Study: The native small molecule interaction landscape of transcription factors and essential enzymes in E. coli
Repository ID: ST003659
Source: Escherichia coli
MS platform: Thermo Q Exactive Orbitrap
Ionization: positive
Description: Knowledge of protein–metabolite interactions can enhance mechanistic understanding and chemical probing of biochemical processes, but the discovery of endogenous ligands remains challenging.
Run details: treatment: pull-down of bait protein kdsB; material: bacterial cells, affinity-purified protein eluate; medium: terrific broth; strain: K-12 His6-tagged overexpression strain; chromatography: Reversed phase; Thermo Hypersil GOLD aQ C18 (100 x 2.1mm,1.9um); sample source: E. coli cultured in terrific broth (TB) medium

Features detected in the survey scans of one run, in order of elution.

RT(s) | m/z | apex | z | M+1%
246 | 226.904 | 4.4e4 | - | -
248 | 553.129 | 6.1e4 | - | -
248 | 367.148 | 5.1e4 | - | -
249 | 459.110 | 4.0e4 | - | -
250 | 192.052 | 5.1e4 | - | -
250 | 118.152 | 4.0e4 | - | -
251 | 352.032 | 6.4e4 | - | -
251 | 240.221 | 4.5e4 | - | -
253 | 181.100 | 6.1e4 | - | -
253 | 309.168 | 5.4e4 | - | -
253 | 381.190 | 4.1e4 | - | -
253 | 118.225 | 4.0e4 | - | -
254 | 302.228 | 5.4e4 | - | -
260 | 329.246 | 5.1e4 | - | -
262 | 241.230 | 4.5e4 | - | -
263 | 186.221 | 6.1e4 | - | -
263 | 497.989 | 5.3e4 | - | -
263 | 367.148 | 5.2e4 | - | -
263 | 132.138 | 5.0e4 | - | -
263 | 375.139 | 3.3e4 | - | -
264 | 118.259 | 5.0e4 | - | -
265 | 377.178 | 6.2e4 | - | -
265 | 362.194 | 5.5e4 | - | -
265 | 194.117 | 3.2e4 | - | -
267 | 404.179 | 5.7e4 | - | -
268 | 116.962 | 4.6e4 | - | -
268 | 493.407 | 4.5e4 | - | -
269 | 224.257 | 5.0e4 | - | -
269 | 117.986 | 4.5e4 | - | -
269 | 118.225 | 4.2e4 | - | -
272 | 164.930 | 6.4e4 | - | -
274 | 115.964 | 6.1e4 | - | -
274 | 192.052 | 5.7e4 | - | -
274 | 399.160 | 5.7e4 | - | -
274 | 381.191 | 4.8e4 | - | -
276 | 302.228 | 3.5e4 | - | -
278 | 329.246 | 4.0e4 | - | -
280 | 341.996 | 3.4e4 | - | -
281 | 194.117 | 2.9e4 | - | -
282 | 877.817 | 4.7e4 | - | -
282 | 121.130 | 3.7e4 | - | -
285 | 118.150 | 5.2e4 | - | -
286 | 115.964 | 4.7e4 | - | -
286 | 202.216 | 3.7e4 | - | -
286 | 404.179 | 3.1e4 | - | -
287 | 309.168 | 6.0e4 | - | -
290 | 279.263 | 6.2e4 | - | -
294 | 242.284 | 4.6e4 | - | -
294 | 118.020 | 4.4e4 | - | -
295 | 126.127 | 4.4e4 | - | -
296 | 192.052 | 4.1e4 | - | -
297 | 144.138 | 4.5e4 | - | -
297 | 180.101 | 4.4e4 | - | -
297 | 181.100 | 3.8e4 | - | -
299 | 399.160 | 5.7e4 | - | -
299 | 238.247 | 4.6e4 | - | -
300 | 132.138 | 4.9e4 | - | -
305 | 309.168 | 4.7e4 | - | -
306 | 240.221 | 5.1e4 | - | -
308 | 362.194 | 4.5e4 | - | -
309 | 459.111 | 6.4e4 | - | -
310 | 192.174 | 6.0e4 | - | -
310 | 877.817 | 5.3e4 | - | -
310 | 118.225 | 4.8e4 | - | -
317 | 516.316 | 4.9e4 | - | -
322 | 381.190 | 5.9e4 | - | -
323 | 357.144 | 4.7e4 | - | -
324 | 363.147 | 5.9e4 | - | -
324 | 514.252 | 5.9e4 | - | -
324 | 329.246 | 4.6e4 | - | -
328 | 126.127 | 5.0e4 | - | -
331 | 186.221 | 5.6e4 | - | -
331 | 118.020 | 4.6e4 | - | -
331 | 654.169 | 4.1e4 | - | -
332 | 493.407 | 3.8e4 | - | -
338 | 204.251 | 5.1e4 | - | -
339 | 877.817 | 4.7e4 | - | -
345 | 259.226 | 6.1e4 | - | -
346 | 118.225 | 5.4e4 | - | -
350 | 525.083 | 4.4e4 | - | -
351 | 197.164 | 5.7e4 | - | -
351 | 156.078 | 4.4e4 | - | -
352 | 234.917 | 4.5e4 | - | -
353 | 419.118 | 6.0e4 | - | -
353 | 208.938 | 4.0e4 | - | -
359 | 392.025 | 5.2e4 | - | -
360 | 164.143 | 6.4e4 | - | -
361 | 156.990 | 5.4e4 | - | -
366 | 180.101 | 6.5e4 | - | -
371 | 324.169 | 6.1e4 | - | -
375 | 329.245 | 5.4e4 | - | -
378 | 199.216 | 4.4e4 | - | -
379 | 121.130 | 5.4e4 | - | -
381 | 240.221 | 6.1e4 | - | -
384 | 241.230 | 5.2e4 | - | -
385 | 202.216 | 5.3e4 | - | -
399 | 443.125 | 6.0e4 | - | -
400 | 364.133 | 4.9e4 | - | -
404 | 709.181 | 4.9e4 | - | -
408 | 121.130 | 4.8e4 | - | -
409 | 442.125 | 6.5e4 | - | -
409 | 152.070 | 6.3e4 | - | -
